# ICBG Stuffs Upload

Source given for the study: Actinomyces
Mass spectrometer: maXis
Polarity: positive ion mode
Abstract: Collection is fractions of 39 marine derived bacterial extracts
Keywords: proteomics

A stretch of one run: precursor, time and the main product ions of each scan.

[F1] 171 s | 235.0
strong (>30%): 234.9 216.9 198.9 153.1 218.9 180.9 233.4
medium (5-30%): 208.9 71.0 212.9 183.9 134.9 196.9 200.9 186.0 162.0 174.9 175.0

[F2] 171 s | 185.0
strong (>30%): 134.0 125.0 98.0 88.9 107.0 116.0
medium (5-30%): 143.5 120.0 143.0 99.0 116.5 127.9 139.0 153.0 155.0 177.0 98.5 117.0

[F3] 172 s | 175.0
strong (>30%): 175.0 157.0
medium (5-30%): 139.0 134.0 121.0 69.5 107.0 122.0 135.0 139.9 159.0 115.9 57.9 150.5 46.1 147.0 106.7 134.5

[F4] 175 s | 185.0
strong (>30%): 134.0 125.0 98.0 143.0 175.0
medium (5-30%): 117.0 153.0 98.5 117.0 143.5 107.0 131.2 135.0 126.9 147.0 157.0 136.9 97.0

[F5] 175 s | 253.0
strong (>30%): 234.9 198.9 216.9 180.9 209.9 253.0 197.4 200.9 204.4 242.5
medium (5-30%): 165.5 150.5 185.9 183.9 149.1 164.4 168.9 237.0

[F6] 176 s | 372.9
strong (>30%): 354.9 318.9 318.9 309.9 319.9 299.9 346.9 355.9
medium (5-30%): 308.4 180.9 123.0 352.9 354.9 133.1 357.9 199.0 336.9 294.8

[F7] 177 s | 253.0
strong (>30%): 198.9 234.9 237.0 216.9 208.9 236.9 180.9 203.9
medium (5-30%): 199.9 141.1 175.0 221.9 206.0 189.1 70.7 146.8 200.9 122.5

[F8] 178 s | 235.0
strong (>30%): 198.9 216.9 234.9 201.0 123.0 190.1 180.9 168.9 193.9 47.2 181.7 155.0 196.9 194.9 185.0
medium (5-30%): 167.9 186.9 199.9

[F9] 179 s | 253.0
strong (>30%): 234.9 252.9 216.9 218.9 217.9
medium (5-30%): 165.5 240.9 200.9 48.3 208.9 111.0 200.4 194.9 222.0 180.9 250.9 97.6 182.9

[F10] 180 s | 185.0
strong (>30%): 143.0 134.0 139.0 78.8 156.5 125.5 90.0 183.0 123.0 157.0 134.1 107.0 89.0 173.0 103.1 98.5 117.0 125.0

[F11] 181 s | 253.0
strong (>30%): 234.9 198.9 235.9 216.9 218.9
medium (5-30%): 200.9 79.5 171.0 217.0 201.9 190.9 230.9 186.9 139.0 183.9 184.9 203.9 129.1

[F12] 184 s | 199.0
strong (>30%): 157.0 175.0 177.0 139.0 123.0 159.0 144.9
medium (5-30%): 121.0 76.3 148.9 158.7 69.3 118.7 137.6 136.9 134.9 158.0 156.9

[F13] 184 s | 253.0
strong (>30%): 235.0 198.9 216.9
medium (5-30%): 173.0 174.0 185.9 186.9 221.9 93.2 200.9 134.9 101.0 139.0 168.3 195.9 213.4 185.9 180.9

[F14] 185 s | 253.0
strong (>30%): 198.9 234.9 216.9 180.9 196.9
medium (5-30%): 194.9 150.9 173.0 213.4 225.4 134.0 50.1 239.9 200.9 196.9 213.9 93.0 234.9

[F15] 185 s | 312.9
strong (>30%): 294.9 276.9 295.9 296.9 243.9 145.5 242.9 175.9 255.9 292.4 258.9 312.9 49.5 286.9 128.9 132.2 237.9
medium (5-30%): 52.7

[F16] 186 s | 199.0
strong (>30%): 175.0 177.0 121.0 157.0 141.0 116.0 139.0 158.0 123.0 176.0 178.0 150.0
medium (5-30%): 155.7 132.0 92.0 159.0 170.1 127.7

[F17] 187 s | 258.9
strong (>30%): 194.9 234.9 182.9 229.0 176.9 185.0 208.9 134.0 218.4 53.9 161.9 254.9 141.0 171.0 98.0 216.9 218.9 45.1

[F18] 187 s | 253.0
strong (>30%): 234.9 216.9 198.9
medium (5-30%): 199.9 164.5 191.9 253.0 200.9 99.0 213.9 136.9 58.0 139.0 236.0 237.0 208.9 140.0 217.9

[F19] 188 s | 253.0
strong (>30%): 234.9 216.9 198.9 236.9 157.0
medium (5-30%): 253.0 231.0 171.8 184.7 132.9 200.9 71.5 200.9 184.9 48.0 213.9 115.1 53.0

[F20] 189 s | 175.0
strong (>30%): 157.0 139.0 175.0 175.0 134.0 158.0
medium (5-30%): 89.0 126.0 59.1 132.9 134.9 106.3 139.0 116.9 121.0 116.0 97.5 107.0

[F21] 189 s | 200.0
strong (>30%): 141.0 139.0 159.0 55.9 116.9 111.0 82.0 82.4 121.0 157.0 123.0 158.9 176.0 123.0 195.0 175.0 50.3 118.9

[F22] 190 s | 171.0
strong (>30%): 116.9 125.0 134.0 164.5
medium (5-30%): 153.0 98.0 153.0 115.0 122.5 125.0 75.5 168.9 98.5 134.9 171.0 69.6 133.0
weak (<5%): 116.0

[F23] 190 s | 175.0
strong (>30%): 157.0 175.0 159.0 134.0 153.0
medium (5-30%): 136.9 98.2 134.9 158.0 127.9 141.0 98.0 99.0 107.0 157.0 107.0 125.0 156.8

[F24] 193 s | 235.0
strong (>30%): 235.0 198.9
medium (5-30%): 140.0 177.9 216.9 235.0 130.7 134.8 168.9 192.0 124.8 105.0 121.0 121.3 160.9 144.0 50.3 208.9

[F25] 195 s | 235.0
strong (>30%): 198.9 216.9 234.9 107.5 200.9 147.7 203.0 183.9 59.2 127.6 165.9 186.9 116.0 173.9 128.7 151.0 143.9 193.5

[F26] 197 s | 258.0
strong (>30%): 198.9 236.9 234.9 200.9 206.0 107.0 209.4 231.7
medium (5-30%): 208.9 252.9 219.0 221.9 214.4 67.1 71.8 158.9 241.9 176.0

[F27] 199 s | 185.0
strong (>30%): 134.0 116.0 107.0 125.0 121.0 143.5 98.0 134.9 107.5 173.0 164.0 152.9 143.0
medium (5-30%): 136.0 135.0 140.0 144.0 157.0

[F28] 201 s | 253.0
strong (>30%): 234.9 198.9 216.9 180.9 235.9
medium (5-30%): 236.9 121.0 50.2 174.2 239.9 196.7 208.9 218.9 230.9 184.9 200.9 135.0 186.9

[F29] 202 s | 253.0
strong (>30%): 234.9 198.9 165.9 199.9 216.9
medium (5-30%): 139.0 181.9 218.9 69.6 236.9 212.9 233.4 221.9 187.9 218.9 103.8 210.9 208.9

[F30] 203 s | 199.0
strong (>30%): 175.0 116.9 121.0 177.0 93.3 134.9 197.0 81.1 123.0 138.5 193.0 138.4 157.0 124.9 156.9 83.4 125.0 140.0

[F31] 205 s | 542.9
strong (>30%): 339.5 386.5 433.9 312.5 330.5 463.0 190.5 135.1 229.9 433.5 321.0 395.5 339.5 396.0 454.9 368.9 461.4 147.6

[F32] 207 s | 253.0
strong (>30%): 235.0 198.9 253.0
medium (5-30%): 216.9 236.9 106.5 147.0 202.5 188.7 139.0 194.9 165.9 253.0 127.0 180.9 218.9 199.9 210.0

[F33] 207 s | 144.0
strong (>30%): 89.0 134.0 108.0 117.9 120.9
medium (5-30%): 134.9 116.9 131.1 135.9 121.9 132.0 105.6

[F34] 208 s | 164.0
strong (>30%): 143.0 134.0 89.0 125.0 116.0 146.0 157.0 126.0 153.9 136.9 149.0 116.9 138.9 50.6 98.0 140.0 145.0 151.2

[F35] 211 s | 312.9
strong (>30%): 276.9 294.9 234.9 250.9 112.9 229.1 158.9 299.9 159.9 308.9 286.9 288.9
medium (5-30%): 187.8 312.9 191.0 65.3 173.3 201.1

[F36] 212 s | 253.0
strong (>30%): 234.9 198.9
medium (5-30%): 216.9 180.9 208.9 238.0 239.4 168.4 203.4 212.9 234.9 252.9 129.0 143.0 213.0 135.0 192.9 236.0

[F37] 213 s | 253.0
strong (>30%): 234.9 198.9 216.9 204.9 208.9 218.9 73.1
medium (5-30%): 246.6 180.9 236.9 139.0 136.2 217.7 159.5 158.0 229.0 194.9 253.0

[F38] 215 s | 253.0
strong (>30%): 234.9 216.9 198.9 180.9 208.9
medium (5-30%): 187.4 183.9 121.9 173.2 227.0 173.0 183.9 188.4 236.9 168.9 140.9 178.9 191.9

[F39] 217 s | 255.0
strong (>30%): 198.9 234.9 180.9 216.9
medium (5-30%): 212.9 185.9 204.9 216.5 177.9 121.0 82.7 199.9 236.9 239.9 50.4 187.4 157.0 176.9

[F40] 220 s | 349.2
strong (>30%): 349.2 258.9 278.4
medium (5-30%): 314.9 305.2 290.9 284.4 289.9 234.9 89.2 98.0 155.1 349.2 325.9 273.0 196.1 349.1 349.5

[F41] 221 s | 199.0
strong (>30%): 139.0 157.0 122.9 175.0 161.0 176.0 177.0 100.0 121.0 56.4 192.4 139.9 159.0 111.8 136.2 140.0 151.0 150.9

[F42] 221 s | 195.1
strong (>30%): 139.0 145.5 143.0 134.9 103.3 132.1 177.0 120.9 173.0 95.5 176.9 157.0 127.9 123.1 175.0
medium (5-30%): 75.3 75.8 143.2

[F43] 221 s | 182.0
strong (>30%): 134.0 107.0 175.0 143.0 96.9 130.4 151.5 134.9 160.0 157.0 116.9 117.9 141.0 169.0 169.6 134.5 102.0 134.0

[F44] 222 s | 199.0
strong (>30%): 175.0 157.0 177.0 139.0 139.0 121.0 141.0 193.0
medium (5-30%): 54.3 61.3 122.9 135.1 176.0 94.7 193.1 77.5 134.9 153.0

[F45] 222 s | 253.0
strong (>30%): 216.9 198.9 234.9 217.9 253.0
medium (5-30%): 180.9 102.4 52.6 98.4 186.9 221.9 235.9 200.9 112.8 167.9 196.9 184.9 176.9

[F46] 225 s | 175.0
strong (>30%): 175.0 134.0 157.0 139.0 126.0 107.5 116.0 105.6 134.0 141.0 155.0 130.3
medium (5-30%): 116.3 159.0 125.0 121.0 86.0 123.0

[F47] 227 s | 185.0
strong (>30%): 134.0 125.0 98.0 116.0
medium (5-30%): 100.0 143.0 153.9 89.0 107.0 109.0 157.0 59.7 89.3 134.5 136.9 98.0 116.9 152.9

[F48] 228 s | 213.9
strong (>30%): 134.0 116.0 125.0 107.0 171.1 173.0 107.5 165.1 174.0 127.9 98.0 143.9 143.0 164.0 173.9
medium (5-30%): 166.4 193.9 100.0

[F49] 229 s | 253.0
strong (>30%): 198.9 235.0 216.9 235.9
medium (5-30%): 48.7 212.9 176.5 147.4 53.1 253.0 234.5 47.4 176.9 231.3 160.9 233.0 79.2 194.9

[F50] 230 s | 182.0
strong (>30%): 116.9 125.0 134.0 165.5 175.0 107.0 173.0 125.5 68.2 123.0 153.0 143.0 98.0 157.0 91.0
medium (5-30%): 97.0 138.8 135.0

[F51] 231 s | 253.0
strong (>30%): 234.9 216.9 198.9 253.0 196.4 66.4 162.4 220.9 146.6 190.8 217.9 122.8 88.2 199.9 200.9 203.9 252.8 101.0

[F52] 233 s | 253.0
strong (>30%): 234.9 198.9 216.9 208.9
medium (5-30%): 203.9 155.5 221.9 251.2 199.9 213.9 169.1 137.7 176.9 69.7 112.0 186.9 194.9 212.9

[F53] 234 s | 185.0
strong (>30%): 134.0
medium (5-30%): 155.0 143.0 116.0 135.0 107.5 134.5 53.1 98.0 177.0 132.9 173.0 125.9 141.0 107.0 144.0 159.0 180.0

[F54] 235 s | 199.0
strong (>30%): 157.0 175.0 159.0 139.0 141.0 177.0 64.4 63.6 176.0 123.0
medium (5-30%): 152.7 178.0 156.3 158.0 194.9 114.6 134.9 77.5

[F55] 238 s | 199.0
strong (>30%): 175.0 141.0 122.9 157.0 176.0
medium (5-30%): 139.0 91.2 109.0 177.0 114.0 129.0 134.9 156.8 110.6 93.4 135.2 140.0 195.0

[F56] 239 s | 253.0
strong (>30%): 234.9 198.9 216.9
medium (5-30%): 253.0 235.9 180.9 252.8 140.9 98.9 175.0 240.9 167.9 143.3 70.3 217.2 199.9 156.0 112.9

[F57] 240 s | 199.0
strong (>30%): 159.0 139.0 121.0 195.0 175.0 157.0 158.0
medium (5-30%): 139.9 139.0 122.9 164.7 111.3 132.5 151.8 158.7 120.9 137.2 194.9

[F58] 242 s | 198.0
strong (>30%): 175.0 139.0 121.0 157.0 177.0 122.9 158.0 193.0 159.0 116.8
medium (5-30%): 139.6 99.1 166.9 136.9 147.9 132.0 141.0 153.0

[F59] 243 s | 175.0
strong (>30%): 175.0 139.0 157.0 134.9 154.0 134.0 127.0 140.9 98.5 107.0 63.6 79.5 175.0 98.0 116.9
medium (5-30%): 143.0 132.0 159.0

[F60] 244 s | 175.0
strong (>30%): 138.9 134.9 175.0 134.5 157.0 163.5 129.0 49.9 139.4 115.0 107.0 120.9 139.0 122.9 127.6 121.9 165.5 104.9
